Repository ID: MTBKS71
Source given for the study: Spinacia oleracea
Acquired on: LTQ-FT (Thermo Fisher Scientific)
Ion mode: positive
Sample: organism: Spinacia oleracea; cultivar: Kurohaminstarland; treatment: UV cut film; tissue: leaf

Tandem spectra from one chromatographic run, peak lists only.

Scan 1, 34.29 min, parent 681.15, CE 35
{314.05, 0.17} / {329.05, 1.00}

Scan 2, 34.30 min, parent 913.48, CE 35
{312.31, 0.86} / {492.34, 0.28} / {559.44, 0.15} / {561.40, 1.00} / {601.04, 0.82} / {629.05, 0.25} / {697.32, 0.34} / {823.35, 0.51} / {851.42, 0.75}

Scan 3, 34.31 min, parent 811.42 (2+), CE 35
{666.09, 0.19} / {667.05, 0.06} / {680.03, 0.53} / {680.84, 0.09} / {722.61, 0.17} / {736.60, 1.00} / {737.45, 0.16} / {788.19, 0.16} / {793.48, 0.08} / {1065.42, 0.09} / {1164.45, 0.15} / {1165.47, 0.14} / {1221.40, 0.09} / {1222.46, 0.08}

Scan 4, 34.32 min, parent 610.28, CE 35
{195.12, 0.18} / {236.24, 0.09} / {365.25, 0.16} / {366.24, 0.05} / {368.19, 0.10} / {397.27, 0.98} / {398.28, 0.24} / {436.15, 0.13} / {448.19, 1.00} / {449.20, 0.25} / {577.21, 0.22} / {578.21, 0.09}

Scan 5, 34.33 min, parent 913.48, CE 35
{486.73, 0.89} / {613.11, 0.92} / {671.28, 0.47} / {771.11, 0.56} / {840.25, 0.33} / {853.46, 1.00} / {854.44, 0.69}

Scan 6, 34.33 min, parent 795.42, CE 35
{330.06, 0.10} / {412.93, 0.19} / {497.11, 0.24} / {596.04, 0.05} / {647.33, 0.05} / {666.52, 0.28} / {679.13, 0.10} / {696.06, 0.11} / {729.69, 0.51} / {736.92, 0.19} / {750.05, 0.09} / {776.67, 0.61} / {777.72, 1.00}

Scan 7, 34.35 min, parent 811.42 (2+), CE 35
{665.78, 0.20} / {666.46, 0.21} / {680.06, 1.00} / {680.94, 0.18} / {722.70, 0.27} / {728.03, 0.11} / {736.34, 0.74} / {736.96, 0.99} / {788.04, 0.23} / {1065.35, 0.14} / {1164.48, 0.30} / {1165.46, 0.23} / {1221.47, 0.13} / {1222.54, 0.14}

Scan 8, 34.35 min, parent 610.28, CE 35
{195.08, 0.17} / {236.18, 0.10} / {365.20, 0.14} / {366.27, 0.05} / {368.19, 0.12} / {397.21, 0.96} / {398.21, 0.23} / {436.09, 0.12} / {448.20, 1.00} / {449.29, 0.21} / {577.21, 0.21} / {578.23, 0.09}

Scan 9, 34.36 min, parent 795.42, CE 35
{303.35, 0.41} / {565.18, 0.58} / {666.39, 0.45} / {683.39, 1.00} / {696.01, 0.55} / {727.43, 0.69} / {735.43, 0.58}

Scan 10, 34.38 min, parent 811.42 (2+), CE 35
{666.10, 0.23} / {680.13, 0.72} / {680.96, 0.15} / {723.05, 0.12} / {736.65, 1.00} / {737.43, 0.20} / {788.15, 0.16} / {793.89, 0.08} / {1065.39, 0.08} / {1066.38, 0.07} / {1164.44, 0.15} / {1165.42, 0.16} / {1221.56, 0.08} / {1222.54, 0.10}

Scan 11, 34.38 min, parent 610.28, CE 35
{195.08, 0.16} / {236.12, 0.12} / {365.22, 0.13} / {366.22, 0.06} / {368.13, 0.09} / {397.23, 0.97} / {398.24, 0.26} / {436.12, 0.16} / {448.12, 1.00} / {449.15, 0.27} / {577.22, 0.24} / {578.27, 0.08}

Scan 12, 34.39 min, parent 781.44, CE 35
{409.07, 0.18} / {509.53, 0.10} / {565.27, 0.16} / {572.68, 0.10} / {651.26, 1.00} / {670.75, 0.23} / {679.98, 0.20} / {681.81, 0.12} / {688.68, 0.27} / {696.99, 0.12} / {698.44, 0.50} / {707.79, 0.28} / {731.92, 0.43} / {763.03, 0.83}

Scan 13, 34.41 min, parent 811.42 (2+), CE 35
{666.09, 0.27} / {679.76, 0.38} / {680.47, 0.59} / {722.60, 0.24} / {727.92, 0.11} / {736.28, 0.59} / {736.93, 1.00} / {787.83, 0.13} / {788.61, 0.14} / {1065.41, 0.11} / {1164.43, 0.23} / {1165.42, 0.19} / {1221.48, 0.12} / {1222.53, 0.10}

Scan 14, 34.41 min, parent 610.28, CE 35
{195.08, 0.19} / {236.15, 0.11} / {365.36, 0.14} / {368.13, 0.13} / {397.20, 1.00} / {398.25, 0.24} / {436.16, 0.13} / {448.16, 0.99} / {449.16, 0.25} / {577.22, 0.25} / {578.29, 0.08}

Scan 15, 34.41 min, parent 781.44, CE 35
{401.45, 0.67} / {451.30, 0.41} / {510.41, 0.46} / {514.35, 0.42} / {637.40, 1.00} / {651.35, 0.65} / {683.97, 0.39} / {698.12, 0.68} / {699.92, 0.69} / {707.76, 0.76} / {721.05, 0.39} / {754.55, 0.49} / {759.60, 0.48} / {764.21, 0.46}

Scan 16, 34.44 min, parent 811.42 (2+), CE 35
{666.08, 0.38} / {680.00, 1.00} / {680.87, 0.16} / {722.36, 0.13} / {723.00, 0.19} / {736.23, 0.71} / {736.95, 0.97} / {788.49, 0.20} / {793.19, 0.13} / {1065.42, 0.12} / {1164.45, 0.30} / {1165.42, 0.21} / {1221.41, 0.15} / {1222.48, 0.12}

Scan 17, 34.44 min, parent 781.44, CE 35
{351.24, 0.19} / {391.46, 0.26} / {425.57, 0.49} / {478.47, 0.16} / {566.24, 0.21} / {595.54, 0.21} / {606.79, 0.15} / {683.71, 0.42} / {695.22, 0.30} / {698.30, 0.90} / {707.84, 1.00} / {745.16, 0.16} / {759.26, 0.46} / {763.43, 0.19}

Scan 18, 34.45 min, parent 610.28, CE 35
{195.07, 0.17} / {236.12, 0.09} / {365.22, 0.12} / {366.24, 0.05} / {368.16, 0.12} / {397.20, 0.94} / {398.24, 0.26} / {436.15, 0.13} / {448.19, 1.00} / {449.20, 0.26} / {577.20, 0.21} / {578.20, 0.08}

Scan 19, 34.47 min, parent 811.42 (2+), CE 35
{666.07, 0.24} / {680.02, 0.68} / {680.96, 0.13} / {722.29, 0.10} / {723.04, 0.11} / {727.59, 0.08} / {736.55, 1.00} / {737.45, 0.18} / {788.07, 0.15} / {1065.36, 0.10} / {1164.44, 0.19} / {1165.52, 0.15} / {1221.45, 0.10} / {1222.48, 0.07}

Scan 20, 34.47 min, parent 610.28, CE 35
{195.10, 0.17} / {236.14, 0.09} / {365.17, 0.13} / {366.22, 0.05} / {368.16, 0.12} / {397.17, 0.92} / {398.18, 0.22} / {436.17, 0.11} / {448.17, 1.00} / {449.24, 0.20} / {577.21, 0.23} / {578.26, 0.07}

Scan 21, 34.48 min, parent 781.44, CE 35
{367.42, 0.27} / {472.19, 0.51} / {490.45, 0.28} / {550.36, 0.60} / {565.80, 0.43} / {577.37, 0.27} / {588.64, 0.46} / {685.39, 0.40} / {733.40, 0.60} / {760.02, 0.50} / {761.31, 0.56} / {762.76, 1.00} / {763.46, 0.41} / {764.16, 0.80}

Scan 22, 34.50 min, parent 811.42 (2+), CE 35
{666.05, 0.36} / {679.76, 0.42} / {680.39, 0.66} / {722.62, 0.28} / {727.68, 0.09} / {736.27, 0.58} / {736.96, 1.00} / {788.05, 0.19} / {793.07, 0.09} / {1065.43, 0.11} / {1164.40, 0.28} / {1165.48, 0.21} / {1221.55, 0.18} / {1222.59, 0.13}

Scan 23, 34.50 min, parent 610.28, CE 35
{195.09, 0.18} / {236.20, 0.10} / {365.19, 0.15} / {366.22, 0.06} / {368.17, 0.11} / {397.16, 1.00} / {398.24, 0.26} / {436.18, 0.12} / {448.22, 1.00} / {449.29, 0.25} / {577.25, 0.24} / {578.33, 0.10}

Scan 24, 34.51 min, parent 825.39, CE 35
{318.67, 0.34} / {423.32, 0.27} / {444.23, 0.32} / {605.57, 0.25} / {636.40, 0.68} / {662.45, 0.36} / {673.44, 0.75} / {680.93, 0.64} / {683.78, 0.63} / {718.69, 0.29} / {733.34, 0.63} / {766.36, 0.54} / {802.93, 1.00} / {808.45, 0.39}

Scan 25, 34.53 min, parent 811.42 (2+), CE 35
{666.06, 0.36} / {679.71, 0.49} / {680.52, 0.73} / {722.63, 0.28} / {727.72, 0.12} / {736.31, 0.91} / {736.97, 1.00} / {788.09, 0.30} / {793.12, 0.13} / {1065.45, 0.12} / {1164.47, 0.30} / {1165.44, 0.30} / {1221.46, 0.19} / {1222.50, 0.14}

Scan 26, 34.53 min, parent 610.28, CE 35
{195.13, 0.19} / {236.17, 0.09} / {365.25, 0.12} / {368.25, 0.10} / {397.19, 0.98} / {398.23, 0.23} / {436.11, 0.13} / {448.18, 1.00} / {449.19, 0.21} / {577.26, 0.23} / {578.24, 0.09}

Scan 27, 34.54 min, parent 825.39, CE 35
{377.59, 0.33} / {453.36, 0.56} / {553.79, 0.19} / {653.82, 0.61} / {663.36, 0.26} / {679.85, 0.34} / {685.11, 0.54} / {687.17, 0.19} / {694.18, 0.47} / {694.87, 0.42} / {701.53, 1.00} / {736.46, 0.29} / {771.70, 0.17} / {807.15, 0.21}

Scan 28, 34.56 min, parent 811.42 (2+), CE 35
{666.06, 0.19} / {680.04, 0.71} / {681.00, 0.11} / {722.59, 0.17} / {736.55, 1.00} / {737.36, 0.16} / {788.00, 0.16} / {793.10, 0.07} / {1065.40, 0.07} / {1066.47, 0.06} / {1164.45, 0.21} / {1165.49, 0.10} / {1221.47, 0.09} / {1222.49, 0.08}

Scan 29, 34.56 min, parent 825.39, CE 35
{453.18, 0.33} / {477.51, 0.26} / {488.93, 0.30} / {553.34, 0.82} / {588.39, 0.34} / {680.94, 0.53} / {686.75, 0.82} / {729.93, 0.28} / {743.83, 0.52} / {751.05, 0.51} / {751.86, 0.39} / {798.82, 0.56} / {806.26, 0.48} / {809.23, 1.00}

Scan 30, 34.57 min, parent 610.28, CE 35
{195.14, 0.17} / {236.24, 0.09} / {365.25, 0.14} / {366.22, 0.05} / {368.17, 0.12} / {397.23, 1.00} / {398.33, 0.22} / {436.10, 0.14} / {448.17, 1.00} / {449.19, 0.22} / {577.22, 0.23} / {578.21, 0.08}
